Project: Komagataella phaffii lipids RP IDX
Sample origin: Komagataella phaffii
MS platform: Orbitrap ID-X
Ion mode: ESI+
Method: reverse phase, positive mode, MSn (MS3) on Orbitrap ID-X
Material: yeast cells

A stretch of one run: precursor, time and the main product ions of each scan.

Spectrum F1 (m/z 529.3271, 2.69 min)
• mz[126.931]=3.7
• mz[133.095]=100.0
• mz[149.034]=15.7
• mz[153.124]=3.6
• mz[171.010]=12.1
• mz[189.099]=21.4
• mz[259.003]=6.7
• mz[269.118]=10.2
• mz[325.700]=6.9
• mz[337.102]=22.7
• mz[343.869]=7.7
• mz[351.283]=7.9
• mz[378.747]=6.2
• mz[410.245]=11.3
• mz[485.398]=19.8
• mz[485.816]=8.2
• mz[494.143]=11.8

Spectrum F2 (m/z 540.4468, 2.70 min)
• mz[89.053]=89.3
• mz[133.030]=51.8
• mz[177.083]=51.0
• mz[195.151]=19.6
• mz[200.819]=28.5
• mz[222.916]=32.3
• mz[268.946]=41.7
• mz[283.132]=66.0
• mz[284.018]=19.9
• mz[288.769]=20.8
• mz[296.944]=18.5
• mz[300.880]=60.5
• mz[302.156]=20.7
• mz[314.730]=25.3
• mz[327.233]=100.0
• mz[327.865]=42.6
• mz[335.139]=18.2
• mz[336.811]=49.2
• mz[357.841]=17.6
• mz[405.144]=22.2
• mz[410.030]=35.4
• mz[418.756]=40.8
• mz[426.715]=19.3
• mz[431.351]=20.1
• mz[472.363]=18.2
• mz[489.078]=26.5
• mz[523.193]=28.5
• mz[523.639]=26.8

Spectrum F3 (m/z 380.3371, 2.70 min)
• mz[89.087]=26.2
• mz[107.060]=5.0
• mz[133.150]=19.7
• mz[151.040]=6.0
• mz[177.118]=8.7
• mz[195.165]=100.0
• mz[363.355]=12.9

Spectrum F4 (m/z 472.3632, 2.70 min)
• mz[85.116]=3.6
• mz[89.111]=13.9
• mz[121.089]=11.3
• mz[133.154]=19.9
• mz[165.034]=13.7
• mz[177.148]=3.9
• mz[209.061]=5.0
• mz[278.977]=3.1
• mz[305.267]=5.9
• mz[314.793]=3.8
• mz[315.214]=99.5
• mz[315.935]=5.2
• mz[455.377]=100.0

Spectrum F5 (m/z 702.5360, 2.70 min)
• mz[430.908]=13.1
• mz[445.096]=4.5
• mz[498.910]=4.2
• mz[503.324]=13.2
• mz[566.791]=12.4
• mz[634.856]=8.0
• mz[641.629]=3.4
• mz[685.593]=100.0

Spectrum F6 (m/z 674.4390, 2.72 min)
• mz[401.211]=24.6
• mz[401.860]=15.5
• mz[424.670]=12.6
• mz[432.357]=12.0
• mz[449.056]=11.0
• mz[512.040]=9.2
• mz[527.269]=52.5
• mz[533.475]=16.7
• mz[538.551]=9.4
• mz[538.920]=32.8
• mz[544.996]=13.2
• mz[545.415]=44.2
• mz[575.928]=11.2
• mz[583.602]=15.9
• mz[601.221]=15.9
• mz[602.265]=22.3
• mz[606.421]=9.6
• mz[606.825]=100.0
• mz[607.330]=12.0
• mz[628.676]=59.8
• mz[629.046]=10.2
• mz[631.395]=14.0
• mz[633.761]=9.5
• mz[638.624]=12.0
• mz[639.425]=12.6
• mz[651.554]=14.9
• mz[657.343]=63.0
• mz[657.743]=21.6

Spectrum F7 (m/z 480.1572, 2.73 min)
• mz[148.969]=12.6
• mz[167.048]=4.1
• mz[223.078]=100.0
• mz[225.054]=11.3
• mz[281.079]=30.3
• mz[285.011]=4.8
• mz[297.109]=44.7
• mz[299.031]=43.3
• mz[355.072]=32.6
• mz[359.078]=3.9
• mz[371.099]=23.4

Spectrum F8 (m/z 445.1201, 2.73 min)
• mz[72.991]=11.1
• mz[91.032]=13.2
• mz[149.047]=21.4
• mz[158.939]=4.8
• mz[225.138]=6.7
• mz[267.258]=3.4
• mz[324.916]=11.7
• mz[341.026]=33.4
• mz[341.344]=5.9
• mz[359.055]=100.0
• mz[363.298]=4.8
• mz[428.289]=6.4
• mz[429.067]=34.4

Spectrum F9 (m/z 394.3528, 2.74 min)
• mz[71.050]=22.1
• mz[85.013]=9.7
• mz[89.054]=13.0
• mz[133.015]=19.8
• mz[177.127]=8.7
• mz[195.131]=50.1
• mz[315.358]=3.0
• mz[377.012]=6.9
• mz[377.401]=100.0

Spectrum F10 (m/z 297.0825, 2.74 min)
• mz[73.012]=4.8
• mz[90.921]=3.2
• mz[121.126]=3.7
• mz[195.250]=3.1
• mz[265.064]=6.6
• mz[266.938]=7.2
• mz[281.103]=100.0
• mz[283.086]=12.9

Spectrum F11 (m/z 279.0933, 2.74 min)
• mz[57.007]=7.8
• mz[80.886]=16.6
• mz[118.105]=5.0
• mz[148.970]=100.0
• mz[159.931]=9.4
• mz[161.145]=4.0
• mz[164.895]=20.6
• mz[166.971]=21.8
• mz[173.089]=3.9
• mz[179.068]=8.1
• mz[195.117]=16.1
• mz[205.133]=20.0
• mz[208.232]=4.5
• mz[211.140]=9.5
• mz[219.155]=15.8
• mz[223.102]=58.9
• mz[233.046]=41.2
• mz[250.976]=29.7

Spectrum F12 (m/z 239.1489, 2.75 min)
• mz[72.944]=5.3
• mz[89.110]=100.0
• mz[91.051]=17.9
• mz[96.028]=7.3
• mz[105.007]=7.1
• mz[123.075]=4.8
• mz[132.911]=47.1
• mz[141.076]=9.6
• mz[151.062]=24.9
• mz[164.934]=14.3
• mz[216.101]=5.0
• mz[220.874]=6.3

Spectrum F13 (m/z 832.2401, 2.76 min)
• mz[148.891]=3.7
• mz[184.188]=15.1
• mz[220.987]=11.9
• mz[225.064]=13.7
• mz[239.069]=14.8
• mz[267.068]=3.8
• mz[276.889]=4.7
• mz[281.051]=4.7
• mz[284.959]=8.8
• mz[298.961]=15.2
• mz[299.372]=8.3
• mz[340.920]=14.6
• mz[344.833]=6.0
• mz[355.054]=100.0
• mz[358.881]=3.6
• mz[373.225]=4.3
• mz[401.152]=4.1
• mz[415.216]=11.9
• mz[431.074]=4.8
• mz[485.328]=3.9
• mz[488.947]=8.5
• mz[492.726]=12.6
• mz[503.276]=6.4
• mz[504.153]=4.2
• mz[552.645]=5.5
• mz[628.204]=4.0
• mz[674.676]=5.2
• mz[815.852]=8.3

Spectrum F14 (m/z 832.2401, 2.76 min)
• mz[249.095]=5.4
• mz[250.972]=4.9
• mz[266.955]=21.9
• mz[267.318]=3.8
• mz[281.070]=26.6
• mz[285.204]=5.0
• mz[299.304]=6.0
• mz[340.977]=7.8
• mz[353.023]=6.8
• mz[354.997]=100.0
• mz[355.822]=8.0
• mz[414.870]=9.4
• mz[425.356]=4.1
• mz[429.088]=13.4
• mz[503.042]=17.1
• mz[660.259]=4.0
• mz[695.688]=5.9
• mz[696.647]=7.4
• mz[763.525]=6.9
• mz[764.518]=7.8
• mz[773.434]=4.6
• mz[778.471]=3.2
• mz[780.418]=5.7
• mz[785.773]=3.8
• mz[789.619]=3.2
• mz[799.297]=3.8
• mz[813.647]=6.2
• mz[814.532]=3.4

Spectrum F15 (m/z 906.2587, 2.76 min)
• mz[281.146]=51.1
• mz[285.253]=5.5
• mz[294.975]=5.7
• mz[324.964]=23.9
• mz[341.035]=81.2
• mz[355.123]=56.2
• mz[358.801]=7.0
• mz[373.026]=6.1
• mz[414.910]=5.4
• mz[415.325]=6.2
• mz[429.066]=100.0
• mz[429.497]=9.2
• mz[429.915]=9.2
• mz[465.391]=6.3
• mz[498.532]=8.1
• mz[503.308]=12.2
• mz[519.272]=6.0
• mz[710.280]=5.9
• mz[769.697]=10.3
• mz[821.083]=7.7
• mz[835.264]=8.7
• mz[838.267]=10.7
• mz[838.760]=6.5
• mz[859.818]=6.2
• mz[860.170]=9.1
• mz[871.922]=8.5
• mz[872.229]=7.9
• mz[872.699]=6.3

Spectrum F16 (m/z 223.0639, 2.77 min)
• mz[88.915]=11.7
• mz[117.028]=11.5
• mz[118.868]=5.6
• mz[134.990]=6.8
• mz[149.196]=7.2
• mz[164.983]=37.9
• mz[205.066]=16.6
• mz[208.936]=23.7
• mz[223.062]=100.0

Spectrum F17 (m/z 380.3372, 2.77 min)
• mz[71.027]=17.4
• mz[89.020]=26.3
• mz[91.023]=30.7
• mz[106.847]=5.7
• mz[107.899]=6.8
• mz[108.939]=5.9
• mz[133.104]=30.4
• mz[143.033]=5.2
• mz[159.030]=9.0
• mz[160.209]=6.9
• mz[176.960]=5.7
• mz[179.049]=6.9
• mz[195.093]=100.0
• mz[211.888]=5.1
• mz[244.876]=8.3
• mz[250.929]=7.0
• mz[257.100]=8.3
• mz[266.785]=9.9
• mz[305.380]=5.3
• mz[334.849]=10.9
• mz[363.157]=26.3

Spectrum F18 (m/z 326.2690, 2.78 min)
• mz[83.116]=5.8
• mz[88.874]=5.0
• mz[96.986]=4.0
• mz[101.016]=6.7
• mz[126.993]=3.4
• mz[145.050]=5.3
• mz[165.108]=12.8
• mz[165.898]=3.6
• mz[182.996]=100.0
• mz[206.192]=6.5
• mz[207.181]=3.9
• mz[223.247]=11.9
• mz[281.265]=3.1
• mz[285.212]=8.4

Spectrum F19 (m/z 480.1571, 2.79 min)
• mz[73.041]=4.0
• mz[149.037]=13.2
• mz[167.019]=10.9
• mz[223.054]=100.0
• mz[225.070]=9.8
• mz[281.027]=30.0
• mz[284.984]=5.3
• mz[297.084]=53.4
• mz[299.058]=49.8
• mz[355.067]=32.1
• mz[359.065]=4.5
• mz[371.081]=29.4
• mz[429.045]=4.2
• mz[445.071]=3.9

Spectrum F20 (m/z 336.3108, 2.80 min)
• mz[69.056]=3.5
• mz[81.064]=4.6
• mz[88.998]=29.3
• mz[133.002]=5.4
• mz[151.063]=100.0
• mz[301.358]=5.1
• mz[319.303]=10.4

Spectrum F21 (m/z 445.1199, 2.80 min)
• mz[72.984]=12.1
• mz[89.097]=4.2
• mz[90.865]=5.2
• mz[128.943]=4.2
• mz[129.950]=5.7
• mz[149.038]=28.7
• mz[166.805]=8.2
• mz[167.119]=8.5
• mz[190.038]=6.3
• mz[209.192]=6.2
• mz[222.983]=7.2
• mz[224.873]=13.2
• mz[225.883]=6.4
• mz[254.962]=8.3
• mz[266.700]=5.3
• mz[269.155]=16.1
• mz[309.892]=7.0
• mz[324.859]=17.7
• mz[341.078]=80.4
• mz[358.945]=100.0
• mz[377.389]=7.8
• mz[409.769]=7.1
• mz[429.235]=66.6
• mz[430.083]=5.8

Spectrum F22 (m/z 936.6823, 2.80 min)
• mz[105.090]=28.7
• mz[133.170]=100.0
• mz[177.124]=38.1
• mz[219.058]=17.7
• mz[221.258]=34.9
• mz[223.041]=11.5
• mz[311.308]=22.0
• mz[329.136]=34.2
• mz[351.229]=10.8
• mz[352.970]=29.9
• mz[425.117]=15.9
• mz[429.428]=23.0
• mz[433.921]=13.0
• mz[505.051]=24.0
• mz[529.085]=13.1
• mz[536.779]=17.1
• mz[549.917]=13.5
• mz[572.762]=11.1
• mz[582.972]=21.3
• mz[596.797]=9.9
• mz[602.636]=16.5
• mz[611.087]=17.4
• mz[624.538]=22.3
• mz[635.548]=42.6
• mz[644.525]=10.2
• mz[674.797]=21.9
• mz[781.485]=16.6
• mz[919.681]=92.8

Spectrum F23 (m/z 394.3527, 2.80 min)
• mz[71.033]=15.2
• mz[85.071]=4.7
• mz[89.035]=10.6
• mz[133.105]=11.6
• mz[195.121]=39.9
• mz[377.335]=100.0
• mz[378.132]=4.4

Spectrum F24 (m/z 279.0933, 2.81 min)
• mz[57.005]=8.7
• mz[58.967]=4.4
• mz[87.004]=4.4
• mz[90.990]=6.5
• mz[148.895]=100.0
• mz[164.830]=4.0
• mz[167.107]=11.7
• mz[190.786]=8.7
• mz[196.012]=6.1
• mz[200.209]=8.8
• mz[200.915]=15.0
• mz[219.077]=17.9
• mz[222.960]=46.1
• mz[232.922]=16.2
• mz[250.901]=93.7
• mz[262.243]=9.7

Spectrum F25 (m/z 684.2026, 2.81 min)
• mz[221.018]=3.1
• mz[281.029]=4.6
• mz[325.058]=7.8
• mz[340.948]=35.8
• mz[355.038]=14.8
• mz[428.447]=3.7
• mz[429.092]=100.0
• mz[547.346]=3.7
• mz[547.720]=3.2
• mz[548.191]=3.1
• mz[548.658]=4.1
• mz[604.690]=3.5
• mz[615.888]=5.2
• mz[631.493]=3.5
• mz[637.757]=7.9
• mz[667.251]=5.8
• mz[667.651]=8.0

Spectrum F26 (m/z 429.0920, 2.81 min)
• mz[73.038]=100.0
• mz[147.072]=16.2
• mz[148.995]=33.9
• mz[206.995]=5.7
• mz[209.027]=5.0
• mz[324.871]=28.5
• mz[341.023]=32.8
• mz[342.730]=6.5
• mz[358.684]=16.1
• mz[359.265]=7.7

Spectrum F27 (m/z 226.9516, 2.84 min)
• mz[84.867]=31.0
• mz[91.034]=100.0
• mz[121.048]=8.2
• mz[125.924]=11.9
• mz[144.025]=10.0
• mz[145.099]=6.4
• mz[148.983]=4.3
• mz[158.895]=17.8
• mz[162.914]=8.5
• mz[165.092]=3.9
• mz[185.966]=3.4
• mz[209.141]=4.0
• mz[210.233]=6.0

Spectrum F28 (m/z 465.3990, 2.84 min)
• mz[69.083]=4.9
• mz[70.997]=40.4
• mz[73.021]=3.0
• mz[83.110]=4.1
• mz[85.110]=32.6
• mz[89.004]=100.0
• mz[133.116]=40.0
• mz[177.102]=5.4

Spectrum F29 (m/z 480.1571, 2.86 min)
• mz[90.884]=5.0
• mz[110.102]=7.2
• mz[133.084]=5.0
• mz[148.953]=6.9
• mz[181.200]=4.7
• mz[195.028]=4.8
• mz[220.838]=6.2
• mz[221.224]=10.3
• mz[223.075]=100.0
• mz[256.852]=4.3
• mz[281.016]=24.1
• mz[282.966]=11.0
• mz[285.130]=8.0
• mz[297.038]=96.1
• mz[298.988]=46.0
• mz[339.289]=82.9
• mz[354.388]=4.8
• mz[354.995]=40.6
• mz[355.338]=6.1
• mz[359.246]=20.3
• mz[371.036]=27.8
• mz[409.191]=5.9
• mz[421.038]=8.0
• mz[428.859]=7.3
• mz[435.304]=5.5
• mz[435.844]=13.3
• mz[445.142]=8.1
• mz[462.858]=10.2

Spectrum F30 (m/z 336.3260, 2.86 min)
• mz[68.903]=8.7
• mz[82.999]=13.2
• mz[84.921]=7.5
• mz[88.948]=31.0
• mz[90.932]=9.2
• mz[97.090]=9.7
• mz[107.045]=4.5
• mz[109.007]=5.2
• mz[123.017]=7.1
• mz[128.163]=4.7
• mz[132.993]=17.0
• mz[135.038]=6.6
• mz[137.055]=10.9
• mz[139.052]=5.3
• mz[140.187]=7.0
• mz[142.069]=5.2
• mz[151.062]=100.0
• mz[161.043]=5.2
• mz[175.140]=11.1
• mz[205.206]=4.7
• mz[207.262]=4.2
• mz[220.201]=5.7
• mz[235.078]=6.5
• mz[248.798]=5.1
• mz[282.723]=5.2
• mz[308.727]=4.1
• mz[319.037]=4.1
• mz[319.383]=64.2
